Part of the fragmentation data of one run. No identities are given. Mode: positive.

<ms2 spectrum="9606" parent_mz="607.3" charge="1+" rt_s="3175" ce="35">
<msms>
  <pt mz="547.3" intensity="100"/>
  <pt mz="548.3" intensity="17"/>
  <pt mz="575.3" intensity="6"/>
  <pt mz="579.4" intensity="3"/>
</msms>
</ms2>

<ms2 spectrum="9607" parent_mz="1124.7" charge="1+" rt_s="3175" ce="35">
<msms>
  <pt mz="863.5" intensity="2"/>
  <pt mz="864.6" intensity="2"/>
  <pt mz="994.6" intensity="6"/>
  <pt mz="995.6" intensity="7"/>
  <pt mz="1037.6" intensity="3"/>
  <pt mz="1038.7" intensity="4"/>
  <pt mz="1065.6" intensity="71"/>
  <pt mz="1066.6" intensity="100"/>
  <pt mz="1095.7" intensity="3"/>
  <pt mz="1096.7" intensity="3"/>
  <pt mz="1105.7" intensity="16"/>
  <pt mz="1106.6" intensity="25"/>
</msms>
</ms2>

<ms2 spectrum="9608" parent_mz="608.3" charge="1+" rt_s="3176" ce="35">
<msms>
  <pt mz="547.3" intensity="100"/>
  <pt mz="548.3" intensity="42"/>
  <pt mz="549.5" intensity="3"/>
  <pt mz="575.3" intensity="6"/>
  <pt mz="576.3" intensity="3"/>
  <pt mz="579.3" intensity="3"/>
</msms>
</ms2>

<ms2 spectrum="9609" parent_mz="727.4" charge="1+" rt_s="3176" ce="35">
<msms>
  <pt mz="377.3" intensity="55"/>
  <pt mz="412.6" intensity="20"/>
  <pt mz="510.4" intensity="24"/>
  <pt mz="555.6" intensity="20"/>
  <pt mz="596.8" intensity="32"/>
  <pt mz="597.7" intensity="50"/>
  <pt mz="607.6" intensity="31"/>
  <pt mz="610.4" intensity="38"/>
  <pt mz="633.1" intensity="20"/>
  <pt mz="681.4" intensity="24"/>
  <pt mz="682.5" intensity="22"/>
  <pt mz="708.3" intensity="100"/>
  <pt mz="709.3" intensity="26"/>
  <pt mz="710.8" intensity="55"/>
</msms>
</ms2>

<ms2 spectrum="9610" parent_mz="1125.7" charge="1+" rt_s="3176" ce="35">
<msms>
  <pt mz="864.5" intensity="3"/>
  <pt mz="995.6" intensity="7"/>
  <pt mz="996.7" intensity="5"/>
  <pt mz="1038.7" intensity="4"/>
  <pt mz="1039.7" intensity="4"/>
  <pt mz="1066.0" intensity="15"/>
  <pt mz="1066.7" intensity="100"/>
  <pt mz="1067.6" intensity="75"/>
  <pt mz="1096.6" intensity="4"/>
  <pt mz="1097.6" intensity="3"/>
  <pt mz="1106.6" intensity="26"/>
  <pt mz="1107.6" intensity="19"/>
</msms>
</ms2>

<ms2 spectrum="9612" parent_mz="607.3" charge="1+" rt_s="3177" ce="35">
<msms>
  <pt mz="547.3" intensity="100"/>
  <pt mz="548.3" intensity="15"/>
  <pt mz="575.2" intensity="5"/>
  <pt mz="579.4" intensity="3"/>
</msms>
</ms2>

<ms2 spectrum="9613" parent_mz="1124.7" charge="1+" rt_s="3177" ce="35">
<msms>
  <pt mz="864.6" intensity="3"/>
  <pt mz="994.6" intensity="6"/>
  <pt mz="995.7" intensity="8"/>
  <pt mz="1037.7" intensity="3"/>
  <pt mz="1038.7" intensity="4"/>
  <pt mz="1065.7" intensity="82"/>
  <pt mz="1066.7" intensity="100"/>
  <pt mz="1095.6" intensity="3"/>
  <pt mz="1096.7" intensity="3"/>
  <pt mz="1105.7" intensity="19"/>
  <pt mz="1106.7" intensity="24"/>
</msms>
</ms2>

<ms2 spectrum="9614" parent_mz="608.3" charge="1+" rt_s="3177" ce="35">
<msms>
  <pt mz="547.3" intensity="100"/>
  <pt mz="548.3" intensity="39"/>
  <pt mz="549.3" intensity="3"/>
  <pt mz="575.3" intensity="6"/>
  <pt mz="576.3" intensity="2"/>
  <pt mz="579.4" intensity="3"/>
</msms>
</ms2>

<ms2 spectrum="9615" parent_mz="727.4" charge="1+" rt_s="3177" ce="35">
<msms>
  <pt mz="283.0" intensity="15"/>
  <pt mz="403.1" intensity="16"/>
  <pt mz="420.5" intensity="14"/>
  <pt mz="439.3" intensity="16"/>
  <pt mz="443.1" intensity="12"/>
  <pt mz="503.7" intensity="14"/>
  <pt mz="614.3" intensity="19"/>
  <pt mz="615.5" intensity="46"/>
  <pt mz="639.4" intensity="16"/>
  <pt mz="640.4" intensity="27"/>
  <pt mz="681.6" intensity="100"/>
  <pt mz="708.6" intensity="33"/>
  <pt mz="709.4" intensity="35"/>
  <pt mz="710.5" intensity="12"/>
</msms>
</ms2>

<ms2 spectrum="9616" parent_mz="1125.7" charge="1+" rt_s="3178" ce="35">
<msms>
  <pt mz="864.7" intensity="2"/>
  <pt mz="995.6" intensity="6"/>
  <pt mz="996.6" intensity="5"/>
  <pt mz="1038.6" intensity="3"/>
  <pt mz="1039.7" intensity="3"/>
  <pt mz="1066.6" intensity="100"/>
  <pt mz="1067.6" intensity="68"/>
  <pt mz="1096.7" intensity="4"/>
  <pt mz="1097.8" intensity="2"/>
  <pt mz="1106.6" intensity="23"/>
  <pt mz="1107.7" intensity="20"/>
</msms>
</ms2>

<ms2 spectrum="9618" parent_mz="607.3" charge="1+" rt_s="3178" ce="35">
<msms>
  <pt mz="547.3" intensity="100"/>
  <pt mz="548.4" intensity="20"/>
  <pt mz="575.3" intensity="7"/>
  <pt mz="579.4" intensity="3"/>
</msms>
</ms2>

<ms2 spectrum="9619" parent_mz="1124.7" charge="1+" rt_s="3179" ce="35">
<msms>
  <pt mz="863.7" intensity="3"/>
  <pt mz="898.5" intensity="2"/>
  <pt mz="994.6" intensity="8"/>
  <pt mz="995.8" intensity="7"/>
  <pt mz="1037.6" intensity="3"/>
  <pt mz="1038.6" intensity="4"/>
  <pt mz="1065.6" intensity="100"/>
  <pt mz="1066.6" intensity="100"/>
  <pt mz="1095.6" intensity="4"/>
  <pt mz="1096.7" intensity="3"/>
  <pt mz="1105.7" intensity="23"/>
  <pt mz="1106.7" intensity="27"/>
</msms>
</ms2>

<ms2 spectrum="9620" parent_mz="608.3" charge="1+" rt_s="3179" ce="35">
<msms>
  <pt mz="547.3" intensity="100"/>
  <pt mz="548.3" intensity="43"/>
  <pt mz="549.4" intensity="4"/>
  <pt mz="575.3" intensity="7"/>
  <pt mz="576.3" intensity="2"/>
  <pt mz="579.3" intensity="2"/>
</msms>
</ms2>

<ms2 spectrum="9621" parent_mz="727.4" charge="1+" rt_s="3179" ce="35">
<msms>
  <pt mz="372.4" intensity="13"/>
  <pt mz="413.2" intensity="26"/>
  <pt mz="423.2" intensity="24"/>
  <pt mz="554.5" intensity="13"/>
  <pt mz="601.4" intensity="12"/>
  <pt mz="615.7" intensity="65"/>
  <pt mz="627.8" intensity="28"/>
  <pt mz="639.5" intensity="21"/>
  <pt mz="640.2" intensity="21"/>
  <pt mz="669.5" intensity="16"/>
  <pt mz="671.9" intensity="38"/>
  <pt mz="677.0" intensity="21"/>
  <pt mz="681.6" intensity="99"/>
  <pt mz="708.4" intensity="100"/>
</msms>
</ms2>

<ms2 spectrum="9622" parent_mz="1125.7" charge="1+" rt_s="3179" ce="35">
<msms>
  <pt mz="995.6" intensity="7"/>
  <pt mz="996.6" intensity="7"/>
  <pt mz="1038.6" intensity="3"/>
  <pt mz="1039.7" intensity="3"/>
  <pt mz="1066.7" intensity="79"/>
  <pt mz="1067.6" intensity="100"/>
  <pt mz="1096.6" intensity="3"/>
  <pt mz="1097.7" intensity="4"/>
  <pt mz="1106.6" intensity="15"/>
  <pt mz="1107.7" intensity="28"/>
</msms>
</ms2>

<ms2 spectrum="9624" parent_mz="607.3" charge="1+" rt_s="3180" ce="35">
<msms>
  <pt mz="395.2" intensity="3"/>
  <pt mz="547.2" intensity="100"/>
  <pt mz="548.4" intensity="20"/>
  <pt mz="575.2" intensity="6"/>
  <pt mz="579.3" intensity="2"/>
</msms>
</ms2>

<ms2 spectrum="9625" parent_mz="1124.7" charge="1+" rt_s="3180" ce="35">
<msms>
  <pt mz="863.5" intensity="2"/>
  <pt mz="898.6" intensity="2"/>
  <pt mz="994.6" intensity="7"/>
  <pt mz="995.6" intensity="6"/>
  <pt mz="1037.7" intensity="3"/>
  <pt mz="1038.6" intensity="3"/>
  <pt mz="1065.7" intensity="100"/>
  <pt mz="1066.7" intensity="83"/>
  <pt mz="1095.7" intensity="4"/>
  <pt mz="1096.7" intensity="3"/>
  <pt mz="1105.7" intensity="22"/>
  <pt mz="1106.6" intensity="22"/>
</msms>
</ms2>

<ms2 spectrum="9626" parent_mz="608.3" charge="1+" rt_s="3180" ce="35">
<msms>
  <pt mz="547.3" intensity="100"/>
  <pt mz="548.3" intensity="39"/>
  <pt mz="549.4" intensity="3"/>
  <pt mz="575.3" intensity="6"/>
  <pt mz="576.3" intensity="2"/>
  <pt mz="579.3" intensity="3"/>
</msms>
</ms2>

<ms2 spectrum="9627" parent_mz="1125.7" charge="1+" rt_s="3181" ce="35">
<msms>
  <pt mz="864.5" intensity="2"/>
  <pt mz="995.6" intensity="7"/>
  <pt mz="996.7" intensity="5"/>
  <pt mz="1038.5" intensity="3"/>
  <pt mz="1039.7" intensity="3"/>
  <pt mz="1066.0" intensity="14"/>
  <pt mz="1066.7" intensity="100"/>
  <pt mz="1067.6" intensity="67"/>
  <pt mz="1096.7" intensity="4"/>
  <pt mz="1097.7" intensity="2"/>
  <pt mz="1106.6" intensity="24"/>
  <pt mz="1107.8" intensity="17"/>
</msms>
</ms2>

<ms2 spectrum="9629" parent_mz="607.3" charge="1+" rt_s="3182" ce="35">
<msms>
  <pt mz="547.3" intensity="100"/>
  <pt mz="548.4" intensity="22"/>
  <pt mz="575.3" intensity="6"/>
  <pt mz="579.3" intensity="2"/>
</msms>
</ms2>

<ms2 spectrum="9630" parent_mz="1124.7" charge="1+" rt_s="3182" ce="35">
<msms>
  <pt mz="994.5" intensity="6"/>
  <pt mz="995.6" intensity="7"/>
  <pt mz="1037.6" intensity="2"/>
  <pt mz="1038.7" intensity="4"/>
  <pt mz="1065.6" intensity="66"/>
  <pt mz="1066.6" intensity="100"/>
  <pt mz="1096.6" intensity="4"/>
  <pt mz="1105.7" intensity="14"/>
  <pt mz="1106.7" intensity="27"/>
</msms>
</ms2>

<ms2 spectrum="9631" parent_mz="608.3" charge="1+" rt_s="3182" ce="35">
<msms>
  <pt mz="395.3" intensity="2"/>
  <pt mz="547.3" intensity="100"/>
  <pt mz="548.3" intensity="44"/>
  <pt mz="549.4" intensity="4"/>
  <pt mz="575.3" intensity="6"/>
  <pt mz="576.3" intensity="3"/>
  <pt mz="579.3" intensity="3"/>
</msms>
</ms2>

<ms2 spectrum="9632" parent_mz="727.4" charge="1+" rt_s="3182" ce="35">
<msms>
  <pt mz="360.5" intensity="34"/>
  <pt mz="470.1" intensity="34"/>
  <pt mz="485.5" intensity="63"/>
  <pt mz="583.8" intensity="39"/>
  <pt mz="609.5" intensity="87"/>
  <pt mz="610.4" intensity="59"/>
  <pt mz="614.5" intensity="78"/>
  <pt mz="615.5" intensity="72"/>
  <pt mz="640.9" intensity="44"/>
  <pt mz="663.3" intensity="31"/>
  <pt mz="681.6" intensity="100"/>
  <pt mz="684.6" intensity="52"/>
  <pt mz="694.3" intensity="73"/>
  <pt mz="713.6" intensity="40"/>
</msms>
</ms2>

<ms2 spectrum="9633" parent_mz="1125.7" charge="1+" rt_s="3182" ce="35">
<msms>
  <pt mz="864.5" intensity="2"/>
  <pt mz="995.6" intensity="6"/>
  <pt mz="996.7" intensity="6"/>
  <pt mz="1038.8" intensity="2"/>
  <pt mz="1039.8" intensity="4"/>
  <pt mz="1066.0" intensity="9"/>
  <pt mz="1066.8" intensity="77"/>
  <pt mz="1067.7" intensity="100"/>
  <pt mz="1096.6" intensity="2"/>
  <pt mz="1097.8" intensity="4"/>
  <pt mz="1106.7" intensity="15"/>
  <pt mz="1107.7" intensity="31"/>
</msms>
</ms2>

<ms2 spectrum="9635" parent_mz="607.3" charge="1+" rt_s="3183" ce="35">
<msms>
  <pt mz="395.3" intensity="2"/>
  <pt mz="515.2" intensity="2"/>
  <pt mz="547.3" intensity="100"/>
  <pt mz="548.3" intensity="19"/>
  <pt mz="575.3" intensity="6"/>
  <pt mz="579.4" intensity="2"/>
</msms>
</ms2>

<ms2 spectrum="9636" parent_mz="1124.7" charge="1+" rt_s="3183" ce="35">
<msms>
  <pt mz="994.5" intensity="4"/>
  <pt mz="995.7" intensity="6"/>
  <pt mz="1038.6" intensity="4"/>
  <pt mz="1065.6" intensity="57"/>
  <pt mz="1066.6" intensity="100"/>
  <pt mz="1095.7" intensity="3"/>
  <pt mz="1096.7" intensity="3"/>
  <pt mz="1105.7" intensity="13"/>
  <pt mz="1106.6" intensity="26"/>
</msms>
</ms2>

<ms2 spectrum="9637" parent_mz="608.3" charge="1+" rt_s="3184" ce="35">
<msms>
  <pt mz="547.3" intensity="100"/>
  <pt mz="548.3" intensity="40"/>
  <pt mz="549.3" intensity="4"/>
  <pt mz="575.3" intensity="6"/>
  <pt mz="576.3" intensity="3"/>
  <pt mz="579.3" intensity="3"/>
</msms>
</ms2>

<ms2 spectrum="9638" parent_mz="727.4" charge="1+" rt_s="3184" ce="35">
<msms>
  <pt mz="243.2" intensity="60"/>
  <pt mz="261.2" intensity="25"/>
  <pt mz="292.4" intensity="37"/>
  <pt mz="438.5" intensity="27"/>
  <pt mz="453.4" intensity="25"/>
  <pt mz="473.5" intensity="40"/>
  <pt mz="484.6" intensity="25"/>
  <pt mz="521.7" intensity="34"/>
  <pt mz="610.5" intensity="36"/>
  <pt mz="615.3" intensity="44"/>
  <pt mz="681.7" intensity="100"/>
  <pt mz="682.5" intensity="72"/>
  <pt mz="708.6" intensity="27"/>
  <pt mz="709.9" intensity="57"/>
</msms>
</ms2>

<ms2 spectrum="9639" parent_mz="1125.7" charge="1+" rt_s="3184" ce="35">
<msms>
  <pt mz="864.6" intensity="3"/>
  <pt mz="899.7" intensity="2"/>
  <pt mz="995.6" intensity="7"/>
  <pt mz="996.7" intensity="6"/>
  <pt mz="1038.7" intensity="3"/>
  <pt mz="1039.7" intensity="4"/>
  <pt mz="1066.0" intensity="15"/>
  <pt mz="1066.7" intensity="88"/>
  <pt mz="1067.7" intensity="100"/>
  <pt mz="1096.6" intensity="3"/>
  <pt mz="1097.8" intensity="4"/>
  <pt mz="1106.7" intensity="22"/>
  <pt mz="1107.7" intensity="27"/>
</msms>
</ms2>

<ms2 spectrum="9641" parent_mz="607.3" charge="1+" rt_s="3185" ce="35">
<msms>
  <pt mz="395.2" intensity="3"/>
  <pt mz="547.3" intensity="100"/>
  <pt mz="548.3" intensity="19"/>
  <pt mz="575.3" intensity="6"/>
  <pt mz="579.3" intensity="2"/>
</msms>
</ms2>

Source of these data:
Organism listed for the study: Brassica oleracea var. capitata
Acquired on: LTQ-FT (Thermo Fisher Scientific)
This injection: cultivar: YR Seisyun; treatment: 6t compost; tissue: leaf; organism: Brassica oleracea var. capitata
Data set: Effect of compost for cabbage metabolites
Accession: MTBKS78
